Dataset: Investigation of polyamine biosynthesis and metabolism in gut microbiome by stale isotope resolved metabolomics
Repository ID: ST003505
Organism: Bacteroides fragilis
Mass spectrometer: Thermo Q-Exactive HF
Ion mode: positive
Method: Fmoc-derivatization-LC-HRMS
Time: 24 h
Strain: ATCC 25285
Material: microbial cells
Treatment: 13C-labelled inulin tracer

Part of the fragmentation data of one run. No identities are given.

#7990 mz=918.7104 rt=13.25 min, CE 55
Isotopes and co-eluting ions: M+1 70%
91.0548, 4 | 147.1170, 3 | 153.0701, 3 |
179.0860, 3 | 233.0361, 5 | 251.0469, 16 |
281.2118, 3 | 327.0784, 100 | 328.0810, 9 |
383.1410, 54 | 383.1691, 2 | 384.1449, 4 |
439.2037, 35 | 440.2077, 4 | 495.2661, 13 |
496.2699, 2 | 697.6580, 2

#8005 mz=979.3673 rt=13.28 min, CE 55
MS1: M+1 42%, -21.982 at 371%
147.1170, 7 | 173.1333, 3 | 178.0779, 92 |
179.0859, 100 | 180.0893, 5 | 204.8107, 12 |
208.1063, 3 | 279.1798, 10 | 304.8758, 9 |
313.1681, 3 | 337.0238, 5 | 339.1487, 3 |
501.2482, 4 | 519.4210, 4 | 573.5942, 3 |
703.0809, 3 | 706.2876, 3 | 902.5269, 3

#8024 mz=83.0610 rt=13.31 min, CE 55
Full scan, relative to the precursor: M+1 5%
56.0503, 100 | 57.0537, 3 | 83.0611, 89

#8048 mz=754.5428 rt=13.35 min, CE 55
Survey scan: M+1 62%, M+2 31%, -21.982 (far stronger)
65.8814, 29 | 66.0454, 40 | 105.8720, 26 |
178.0779, 44 | 179.0860, 100 | 189.8445, 31 |
204.8890, 62 | 204.9000, 69 | 282.3231, 31 |
304.8703, 98 | 351.9986, 33 | 592.4905, 75

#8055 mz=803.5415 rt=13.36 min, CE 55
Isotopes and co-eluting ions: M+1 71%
65.8953, 28 | 81.0039, 27 | 97.1220, 29 |
103.9901, 30 | 137.1423, 26 | 178.0780, 32 |
179.0855, 51 | 185.1355, 29 | 189.0162, 41 |
205.0736, 100 | 301.1412, 31 | 304.8769, 81 |
379.6839, 30 | 541.7041, 27

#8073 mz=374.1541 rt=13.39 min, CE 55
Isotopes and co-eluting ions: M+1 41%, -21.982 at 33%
57.0707, 2 | 88.0763, 2 | 121.0654, 2 |
165.0699, 2 | 166.9792, 9 | 169.0648, 4 |
177.0702, 2 | 178.0779, 59 | 179.0731, 27 |
179.0857, 100 | 180.0889, 7 | 184.9902, 2 |
194.9744, 2 | 196.0760, 40 | 196.9746, 5 |
198.9693, 2 | 259.2073, 2 | 343.1364, 2

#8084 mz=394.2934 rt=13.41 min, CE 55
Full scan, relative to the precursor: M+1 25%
57.0707, 12 | 58.0741, 4 | 71.0863, 8 |
72.0897, 3 | 121.0288, 7 | 122.0320, 5 |
134.0967, 3 | 149.0235, 100 | 150.0269, 94 |
151.0280, 43 | 152.0312, 5 | 199.1231, 6 |
202.1648, 3 | 202.1763, 12 | 304.8719, 10

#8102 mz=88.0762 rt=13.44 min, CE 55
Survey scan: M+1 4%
70.0659, 4 | 88.0763, 100

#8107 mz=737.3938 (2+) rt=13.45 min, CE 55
105.0339, 100 | 143.0005, 10 | 145.0156, 12 |
147.1170, 33 | 149.0234, 10 | 168.9799, 11 |
179.0856, 24 | 194.9744, 10 | 196.9743, 54 |
198.9702, 12 | 204.5877, 26 | 212.9848, 11 |
214.9850, 31 | 239.0470, 13 | 304.8724, 21 |
337.0237, 48 | 338.0276, 10 | 393.0864, 11

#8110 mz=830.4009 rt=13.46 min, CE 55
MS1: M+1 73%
61.0265, 9 | 107.1423, 9 | 178.0778, 97 |
179.0859, 100 | 183.2315, 8 | 239.0455, 8 |
292.8919, 8 | 327.8161, 7 | 461.4200, 9 |
671.1929, 8

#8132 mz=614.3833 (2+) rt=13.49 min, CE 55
105.0340, 100 | 140.9848, 7 | 143.0004, 7 |
145.0159, 10 | 149.0236, 21 | 150.9842, 8 |
166.9793, 12 | 168.9799, 6 | 182.9745, 8 |
194.9741, 18 | 196.9745, 44 | 198.9700, 8 |
212.9847, 16 | 214.9851, 23 | 220.9531, 10 |
235.0268, 7 | 238.9640, 17 | 342.9901, 8

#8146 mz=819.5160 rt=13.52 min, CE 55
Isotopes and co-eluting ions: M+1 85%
60.8923, 27 | 91.0546, 26 | 110.0717, 49 |
117.8707, 26 | 178.0780, 86 | 179.0862, 100 |
208.2097, 26 | 357.0553, 27 | 433.0115, 30 |
489.4005, 31 | 776.1387, 30

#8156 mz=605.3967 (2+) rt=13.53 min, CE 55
149.0237, 22 | 178.0776, 12 | 179.0013, 11 |
179.0858, 26 | 197.0123, 100 | 205.1113, 23 |
207.7083, 9 | 215.0232, 30 | 220.0284, 13 |
222.9916, 50 | 223.1227, 10 | 241.0022, 83 |
246.0072, 12 | 264.0177, 11 | 309.1374, 21 |
327.1482, 13 | 335.1167, 15 | 353.1276, 33

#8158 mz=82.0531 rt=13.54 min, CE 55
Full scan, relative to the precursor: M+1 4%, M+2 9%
54.0347, 18 | 56.0503, 100 | 64.9795, 14 |
67.0424, 4 | 82.0532, 2

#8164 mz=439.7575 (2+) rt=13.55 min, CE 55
71.0863, 39 | 105.0340, 100 | 106.0374, 9 |
131.0004, 9 | 140.9848, 7 | 143.0003, 8 |
145.0159, 13 | 166.9796, 9 | 168.9795, 9 |
178.0776, 24 | 179.0858, 34 | 196.9747, 49 |
198.9700, 10 | 212.9847, 11 | 214.9849, 27 |
219.9910, 7 | 235.0266, 9 | 327.0789, 9

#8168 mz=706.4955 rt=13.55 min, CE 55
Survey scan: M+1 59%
57.0708, 25 | 67.0552, 3 | 95.0861, 5 |
147.1168, 6 | 178.0780, 12 | 179.0860, 12 |
207.7694, 6 | 251.0473, 12 | 327.0564, 5 |
327.0785, 100 | 328.0829, 5 | 383.1410, 39 |
384.1444, 4 | 439.2044, 23 | 440.2068, 5 |
495.2672, 8 | 523.9366, 3 | 572.8688, 3

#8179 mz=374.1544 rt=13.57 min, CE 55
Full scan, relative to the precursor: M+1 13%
166.9793, 8 | 169.0649, 3 | 178.0780, 59 |
179.0730, 28 | 179.0856, 100 | 180.0890, 7 |
181.0649, 4 | 194.9740, 4 | 196.0760, 38 |
196.9743, 5 | 304.8704, 4 | 343.1353, 3

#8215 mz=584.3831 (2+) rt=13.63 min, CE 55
95.0861, 10 | 105.0340, 100 | 116.9850, 7 |
131.0004, 10 | 140.9847, 11 | 143.0003, 8 |
145.0161, 12 | 149.0235, 18 | 157.0159, 8 |
168.9796, 11 | 179.0858, 14 | 196.9747, 66 |
212.9845, 9 | 214.9855, 32 | 219.9910, 8 |
235.0268, 10 | 257.0109, 8 | 282.9902, 8

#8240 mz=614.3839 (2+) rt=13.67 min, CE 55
95.0498, 7 | 105.0340, 100 | 106.0373, 7 |
145.0158, 10 | 149.0235, 24 | 150.9845, 11 |
166.9792, 19 | 182.9742, 8 | 194.9741, 21 |
196.9745, 44 | 198.9694, 8 | 212.9846, 17 |
214.9850, 22 | 220.9532, 10 | 235.0266, 10 |
238.9637, 18 | 287.0733, 8 | 342.9903, 13

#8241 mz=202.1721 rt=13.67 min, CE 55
120.0560, 62 | 121.0639, 60 | 134.0714, 61 |
139.9053, 31 | 161.0823, 100 | 175.0982, 38 |
192.0083, 29

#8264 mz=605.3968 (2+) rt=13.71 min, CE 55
149.0235, 18 | 179.0022, 17 | 179.0862, 20 |
197.0124, 90 | 203.1093, 10 | 203.1214, 15 |
205.1117, 28 | 215.0230, 36 | 220.0287, 11 |
222.9918, 67 | 241.0023, 100 | 246.0081, 12 |
264.0185, 12 | 304.8798, 12 | 309.1379, 15 |
327.1479, 13 | 335.1180, 13 | 353.1278, 38

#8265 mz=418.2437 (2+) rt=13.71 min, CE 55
71.0863, 14 | 71.4573, 6 | 74.5547, 6 |
105.0341, 34 | 149.0237, 10 | 150.9840, 6 |
166.9796, 8 | 178.0780, 37 | 179.0857, 100 |
194.9742, 9 | 196.0759, 40 | 202.5153, 45 |
212.9847, 9 | 219.8534, 7 | 249.0671, 9 |
304.8655, 23 | 478.0206, 7 | 632.2819, 6

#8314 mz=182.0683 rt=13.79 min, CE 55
55.0550, 2 | 93.0705, 3 | 110.0716, 2 |
113.9638, 3 | 121.0651, 4 | 152.0622, 50 |
153.0702, 100 | 154.0733, 24 | 169.0648, 7 |
180.0848, 4 | 182.0683, 29

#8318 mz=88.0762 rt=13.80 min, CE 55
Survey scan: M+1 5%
60.9941, 1 | 70.0659, 5 | 88.0763, 100

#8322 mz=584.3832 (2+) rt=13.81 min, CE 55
81.0706, 8 | 102.0918, 10 | 105.0340, 100 |
106.0373, 7 | 140.9849, 8 | 143.0003, 8 |
145.0159, 7 | 149.0236, 9 | 168.9797, 8 |
194.9743, 10 | 196.9745, 51 | 214.9851, 28 |
219.9907, 9 | 235.0264, 8 | 238.9637, 10 |
263.0574, 8 | 311.2955, 9 | 312.2994, 8

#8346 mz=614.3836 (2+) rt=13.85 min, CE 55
95.0862, 5 | 105.0340, 100 | 131.0004, 7 |
143.0002, 5 | 145.0163, 12 | 149.0235, 30 |
166.9792, 12 | 168.9800, 6 | 179.0864, 6 |
194.9743, 19 | 196.9746, 47 | 198.9701, 6 |
212.9847, 12 | 214.9851, 24 | 220.9537, 9 |
235.0268, 6 | 238.9641, 10 | 342.9909, 10

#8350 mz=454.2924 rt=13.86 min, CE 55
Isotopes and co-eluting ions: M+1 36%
51.0391, 47 | 52.9655, 53 | 59.9301, 47 |
60.9463, 65 | 61.0037, 71 | 71.0864, 75 |
109.0313, 52 | 115.1258, 48 | 130.0870, 52 |
132.8295, 64 | 162.0047, 61 | 179.0858, 100 |
297.9489, 60 | 320.7757, 67 | 326.0035, 56 |
377.0706, 58 | 427.4584, 65 | 428.5188, 49

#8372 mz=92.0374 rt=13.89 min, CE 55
51.0740, 11 | 52.0190, 100 | 59.9310, 15 |
63.9403, 12 | 65.0393, 16 | 89.0026, 32

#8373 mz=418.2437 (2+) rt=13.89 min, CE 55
63.2361, 15 | 63.2651, 15 | 65.6739, 14 |
65.7412, 15 | 65.7720, 16 | 68.3980, 18 |
68.4306, 16 | 71.2194, 14 | 116.5298, 14 |
179.0857, 32 | 249.0677, 88 | 250.0702, 16 |
304.8786, 100 | 305.1297, 25 | 611.1928, 14 |
669.2731, 24 | 702.7601, 14 | 765.1829, 15

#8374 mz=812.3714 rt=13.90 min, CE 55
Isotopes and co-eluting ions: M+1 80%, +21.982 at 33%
72.0815, 5 | 113.0712, 4 | 155.1181, 7 |
178.0779, 54 | 179.0857, 100 | 180.0890, 7 |
198.1237, 2

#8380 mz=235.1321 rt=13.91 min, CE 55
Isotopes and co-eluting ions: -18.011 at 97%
57.0708, 65 | 61.0253, 48 | 61.0274, 43 |
61.0832, 54 | 65.9079, 54 | 67.0551, 97 |
81.0707, 100 | 93.0708, 39 | 95.0611, 75 |
95.0863, 75 | 110.0720, 70 | 112.0876, 62 |
114.1032, 46 | 158.8229, 51

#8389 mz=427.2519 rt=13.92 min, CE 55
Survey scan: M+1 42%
81.0705, 6 | 197.0119, 19 | 198.9911, 23 |
210.9914, 3 | 213.0067, 34 | 214.9860, 75 |
215.9856, 4 | 217.0015, 5 | 229.0017, 100 |
230.0013, 7 | 230.9809, 16 | 231.0173, 5 |
232.9966, 36 | 236.0226, 4 | 238.0022, 5 |
247.0123, 26 | 248.9917, 13 | 252.0175, 6

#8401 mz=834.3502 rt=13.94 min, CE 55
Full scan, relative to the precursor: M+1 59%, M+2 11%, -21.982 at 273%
61.0106, 15 | 65.9696, 15 | 84.0811, 15 |
102.8992, 13 | 178.0782, 88 | 179.0860, 100 |
180.0886, 16 | 199.9208, 12 | 304.8735, 26 |
390.2184, 13 | 473.5760, 20 | 519.3840, 16 |
627.6630, 13

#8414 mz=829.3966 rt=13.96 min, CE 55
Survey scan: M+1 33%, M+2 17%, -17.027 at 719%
72.0815, 5 | 102.0556, 2 | 113.0715, 3 |
155.1180, 7 | 178.0779, 39 | 179.0857, 100 |
180.0893, 4 | 304.8751, 11

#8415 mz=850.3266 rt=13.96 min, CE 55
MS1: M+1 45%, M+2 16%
62.0705, 12 | 65.9484, 11 | 66.0203, 13 |
67.0616, 10 | 91.0580, 20 | 111.9615, 12 |
159.1526, 11 | 178.0779, 21 | 179.0862, 29 |
202.1024, 16 | 202.1116, 100 | 213.0793, 11 |
269.2921, 11 | 304.8661, 57 | 796.2839, 13

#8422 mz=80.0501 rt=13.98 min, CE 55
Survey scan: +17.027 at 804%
53.0031, 3 | 53.0395, 4 | 53.9983, 4 |
54.0347, 100 | 80.0502, 78

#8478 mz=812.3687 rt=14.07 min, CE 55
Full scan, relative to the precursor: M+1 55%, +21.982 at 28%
72.0815, 5 | 102.0554, 2 | 113.0713, 5 |
155.1179, 6 | 178.0777, 44 | 179.0855, 100 |
180.0889, 6

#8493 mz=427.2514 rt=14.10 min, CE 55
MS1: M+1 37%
81.0704, 5 | 146.0602, 5 | 178.0779, 10 |
179.0858, 20 | 197.0117, 20 | 198.9909, 27 |
213.0066, 37 | 214.9858, 78 | 215.9849, 4 |
217.0014, 5 | 229.0015, 100 | 230.0011, 7 |
230.9807, 15 | 232.9964, 33 | 238.0017, 6 |
247.0121, 27 | 248.9913, 14 | 252.0178, 8

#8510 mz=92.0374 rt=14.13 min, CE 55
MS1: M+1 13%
52.0190, 100 | 60.9563, 14 | 65.0394, 36 |
65.8921, 12

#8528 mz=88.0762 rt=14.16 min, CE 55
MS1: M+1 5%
66.0852, 1 | 70.0659, 3 | 88.0763, 100

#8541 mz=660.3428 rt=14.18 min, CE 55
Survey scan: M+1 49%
154.0652, 6 | 169.0761, 11 | 171.0916, 3 |
178.0778, 60 | 179.0858, 100 | 180.0892, 8 |
206.0840, 24 | 207.0917, 9 | 222.0795, 7 |
236.0941, 3 | 237.1029, 3 | 282.2792, 6 |
304.8767, 13 | 310.3101, 5 | 347.2484, 22 |
349.2278, 27 | 350.2320, 4 | 363.2427, 5

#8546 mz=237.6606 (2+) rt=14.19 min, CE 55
55.0551, 79 | 57.0707, 28 | 67.0551, 50 |
69.0707, 100 | 72.9380, 42 | 81.0706, 69 |
83.0863, 55 | 89.9644, 47 | 90.9484, 21 |
93.0705, 27 | 95.0861, 64 | 107.0860, 31 |
109.1015, 21 | 159.9695, 24 | 167.0857, 64 |
195.0808, 22 | 205.6357, 46 | 304.8731, 32

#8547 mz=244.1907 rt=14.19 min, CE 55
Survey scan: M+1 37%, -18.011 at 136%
59.0437, 53 | 63.0523, 66 | 77.0699, 71 |
89.0666, 56 | 95.0860, 100 | 96.0763, 70 |
112.9171, 60 | 120.0812, 73 | 161.0824, 71 |
182.0254, 63

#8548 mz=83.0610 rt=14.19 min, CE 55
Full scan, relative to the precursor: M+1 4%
56.0503, 100 | 57.0537, 2 | 83.0610, 84

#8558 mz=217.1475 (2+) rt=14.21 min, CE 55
65.8709, 38 | 69.0706, 47 | 71.3618, 38 |
95.0861, 73 | 107.0858, 62 | 109.1015, 60 |
121.1016, 55 | 134.0715, 57 | 135.0669, 45 |
138.9945, 66 | 147.1166, 36 | 158.0712, 50 |
161.1325, 77 | 198.2202, 37 | 202.8986, 100 |
202.9105, 90 | 304.8602, 63 | 304.8805, 76

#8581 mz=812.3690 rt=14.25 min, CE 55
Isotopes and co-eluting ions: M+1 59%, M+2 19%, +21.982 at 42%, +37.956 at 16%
72.0815, 5 | 84.0814, 2 | 102.0554, 2 |
113.0713, 4 | 155.1180, 6 | 178.0778, 49 |
179.0857, 100 | 180.0890, 5

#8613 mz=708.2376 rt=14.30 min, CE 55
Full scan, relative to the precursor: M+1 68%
57.0707, 8 | 165.0701, 100 | 166.0727, 3 |
166.0782, 4 | 167.0857, 3 | 176.0623, 2 |
177.0701, 5 | 179.0856, 2 | 194.0727, 6 |
195.0807, 8 | 205.0763, 4 | 251.0471, 4 |
327.0785, 25 | 328.0812, 6 | 383.1409, 13 |
384.1441, 4 | 439.2030, 7 | 440.2064, 2

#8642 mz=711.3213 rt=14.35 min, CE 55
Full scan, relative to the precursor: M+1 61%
69.0707, 3 | 86.0971, 6 | 165.0701, 100 |
166.0734, 7 | 178.0779, 10 | 179.0858, 33 |
180.0891, 2

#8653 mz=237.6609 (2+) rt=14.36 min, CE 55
55.0551, 87 | 57.0707, 33 | 67.0551, 32 |
69.0706, 100 | 72.9379, 24 | 81.0706, 45 |
83.0861, 44 | 89.9643, 34 | 90.9483, 25 |
93.0705, 19 | 95.0861, 41 | 97.0654, 19 |
97.1018, 17 | 107.0861, 17 | 113.9639, 17 |
128.9638, 17 | 131.9745, 21 | 167.0859, 33

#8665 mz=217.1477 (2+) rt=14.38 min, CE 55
55.0551, 31 | 81.0453, 41 | 110.0714, 30 |
119.0857, 30 | 120.0557, 33 | 122.0714, 48 |
133.0756, 42 | 134.0713, 100 | 135.0795, 36 |
136.0868, 40 | 138.9949, 63 | 148.0870, 34 |
149.0822, 71 | 162.0778, 32 | 175.0979, 81 |
176.0931, 53 | 176.1062, 32 | 177.1003, 34

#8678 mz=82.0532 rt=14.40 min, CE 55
54.0347, 15 | 55.0551, 2 | 56.0503, 100 |
67.0424, 3 | 79.0549, 5 | 82.0533, 3

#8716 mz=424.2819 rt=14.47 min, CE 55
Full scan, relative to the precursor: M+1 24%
54.0126, 71 | 56.0366, 63 | 58.9518, 68 |
61.0528, 74 | 85.9997, 68 | 95.0858, 85 |
105.0708, 63 | 109.1114, 65 | 171.9402, 62 |
179.0862, 100

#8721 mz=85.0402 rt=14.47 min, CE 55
56.0504, 7 | 57.0537, 7 | 58.0660, 23 |
68.0503, 22 | 75.0391, 4 | 79.0015, 5 |
85.0403, 100

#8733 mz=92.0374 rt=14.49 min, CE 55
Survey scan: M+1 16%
52.0191, 100 | 53.0394, 15 | 58.0690, 11 |
59.9310, 14 | 65.0394, 63 | 66.0427, 12 |
89.0027, 18

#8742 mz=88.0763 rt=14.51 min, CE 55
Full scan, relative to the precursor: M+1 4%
70.0659, 2 | 88.0763, 100

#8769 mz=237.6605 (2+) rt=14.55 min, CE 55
55.0551, 100 | 57.0707, 28 | 67.0550, 39 |
69.0706, 97 | 72.9378, 28 | 81.0705, 80 |
83.0863, 52 | 89.9642, 28 | 90.9483, 22 |
93.0703, 21 | 95.0860, 54 | 97.0652, 25 |
97.1016, 24 | 109.1015, 25 | 121.1014, 23 |
128.9636, 21 | 172.0058, 25 | 205.3685, 25

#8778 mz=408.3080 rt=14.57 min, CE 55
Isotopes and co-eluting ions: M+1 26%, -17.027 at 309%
57.0708, 41 | 60.9679, 34 | 76.0105, 31 |
81.0192, 92 | 94.0270, 100 | 95.0862, 38 |
97.0544, 34 | 107.0818, 28 | 128.8312, 32 |
196.1389, 29 | 207.8842, 37 | 227.2616, 31 |
304.8755, 50

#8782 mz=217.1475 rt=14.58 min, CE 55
55.0552, 34 | 60.9228, 50 | 60.9452, 31 |
80.9076, 28 | 107.0607, 39 | 108.0563, 42 |
134.0714, 77 | 135.0666, 49 | 138.9946, 100 |
158.0717, 45 | 211.2095, 29

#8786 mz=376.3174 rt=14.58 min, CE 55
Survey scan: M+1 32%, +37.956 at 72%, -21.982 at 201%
58.9720, 14 | 60.0379, 15 | 65.9401, 20 |
81.0094, 15 | 116.9324, 14 | 304.8777, 100 |
307.3732, 15

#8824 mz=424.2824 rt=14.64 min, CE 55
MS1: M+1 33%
50.0385, 66 | 54.0603, 59 | 66.0200, 65 |
69.0707, 63 | 81.0704, 69 | 88.0272, 55 |
135.1807, 66 | 149.0805, 61 | 179.0856, 100 |
207.1466, 75 | 252.7236, 69 | 273.9819, 69 |
304.8728, 67 | 306.7247, 72 | 367.8570, 67 |
375.7386, 70

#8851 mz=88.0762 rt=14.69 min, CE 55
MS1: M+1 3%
66.0278, 1 | 66.0727, 1 | 70.0659, 4 |
88.0763, 100

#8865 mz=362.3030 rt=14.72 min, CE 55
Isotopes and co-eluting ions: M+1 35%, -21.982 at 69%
57.0709, 47 | 64.9751, 45 | 118.9512, 47 |
129.0186, 98 | 192.1197, 53 | 207.1235, 93 |
250.0630, 100 | 300.2448, 47 | 304.8669, 66

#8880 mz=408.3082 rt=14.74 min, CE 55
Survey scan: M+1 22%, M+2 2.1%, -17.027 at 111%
65.9003, 32 | 65.9098, 30 | 65.9344, 34 |
65.9699, 24 | 78.9340, 27 | 81.0193, 76 |
81.0706, 37 | 94.0269, 47 | 117.9355, 28 |
150.0895, 33 | 205.1563, 100 | 215.0737, 30 |
296.2251, 29 | 304.8738, 87 | 313.9074, 30 |
400.9419, 28

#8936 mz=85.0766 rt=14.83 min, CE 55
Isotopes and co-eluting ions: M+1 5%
56.0504, 15 | 58.0660, 18 | 65.9356, 8 |
65.9630, 7 | 68.0503, 29 | 80.9815, 9 |
85.0767, 100

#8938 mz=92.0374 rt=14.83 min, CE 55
52.0191, 100 | 59.9309, 14 | 61.0308, 13 |
61.0348, 17 | 65.0394, 56 | 70.0168, 13 |
89.0026, 16

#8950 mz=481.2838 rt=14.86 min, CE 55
55.0551, 3 | 57.0707, 4 | 60.0452, 2 |
67.0551, 3 | 69.0706, 3 | 81.0705, 3 |
86.0607, 3 | 95.0861, 3 | 109.1016, 2 |
143.0494, 3 | 171.0441, 8 | 178.0779, 54 |
179.0861, 100 | 180.0890, 30 | 181.0925, 3 |
228.2328, 2 | 239.0705, 5

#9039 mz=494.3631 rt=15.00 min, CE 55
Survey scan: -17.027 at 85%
55.0551, 3 | 57.0707, 13 | 67.0549, 3 |
69.0705, 5 | 71.0862, 3 | 81.0705, 3 |
83.0861, 3 | 88.0399, 3 | 95.0861, 4 |
109.1018, 2 | 178.0779, 47 | 179.0858, 100 |
180.0893, 9 | 205.0901, 8 | 251.0472, 3 |
254.2841, 7 | 304.8664, 4 | 327.0783, 22

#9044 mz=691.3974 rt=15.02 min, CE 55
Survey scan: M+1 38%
70.9625, 13 | 71.0074, 17 | 71.0098, 12 |
73.9633, 12 | 178.0777, 13 | 179.0856, 27 |
202.0900, 100 | 252.9647, 12 | 277.7528, 12 |
304.8705, 77 | 307.2295, 12 | 453.9047, 12 |
472.7493, 12

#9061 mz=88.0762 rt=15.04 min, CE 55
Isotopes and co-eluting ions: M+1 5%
66.0212, 1 | 70.0659, 3 | 88.0763, 100

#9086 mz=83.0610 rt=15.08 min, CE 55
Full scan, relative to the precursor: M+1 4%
56.0503, 100 | 57.0538, 2 | 83.0611, 71

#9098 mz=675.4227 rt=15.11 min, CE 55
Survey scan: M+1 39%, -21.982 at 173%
55.0551, 40 | 64.0246, 30 | 65.8987, 29 |
67.0549, 39 | 69.0706, 100 | 79.0550, 29 |
81.0706, 47 | 95.0861, 33 | 97.1016, 61 |
107.0858, 41 | 109.1016, 40 | 119.0859, 67 |
158.1647, 31 | 178.0778, 48 | 179.0854, 97 |
304.8751, 55 | 359.1404, 29 | 364.2475, 36

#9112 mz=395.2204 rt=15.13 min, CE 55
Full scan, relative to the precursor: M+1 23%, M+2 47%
57.0707, 4 | 69.0707, 3 | 106.0655, 3 |
116.9723, 12 | 116.9848, 11 | 131.0004, 8 |
134.0966, 100 | 135.0999, 8 | 143.0004, 7 |
145.0160, 3 | 157.0159, 4 | 170.9952, 3 |
174.9901, 17 | 189.0059, 12 | 198.0059, 3 |
199.1231, 7 | 322.2532, 9 | 323.2592, 4

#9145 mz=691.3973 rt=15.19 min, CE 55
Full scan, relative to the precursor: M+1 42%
55.9462, 33 | 65.9129, 30 | 81.0085, 42 |
81.0706, 47 | 127.8680, 33 | 205.0797, 91 |
254.0514, 38 | 304.8737, 100 | 602.5908, 35

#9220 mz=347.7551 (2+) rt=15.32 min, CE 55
52.7197, 26 | 57.0708, 100 | 60.9641, 29 |
71.0863, 35 | 72.9380, 29 | 80.6908, 25 |
81.0706, 74 | 83.0863, 31 | 107.0862, 31 |
146.6165, 25 | 196.4406, 28 | 211.9618, 35 |
214.8092, 30 | 235.0519, 31 | 248.8030, 25 |
316.6236, 25 | 371.2816, 30 | 690.0276, 28
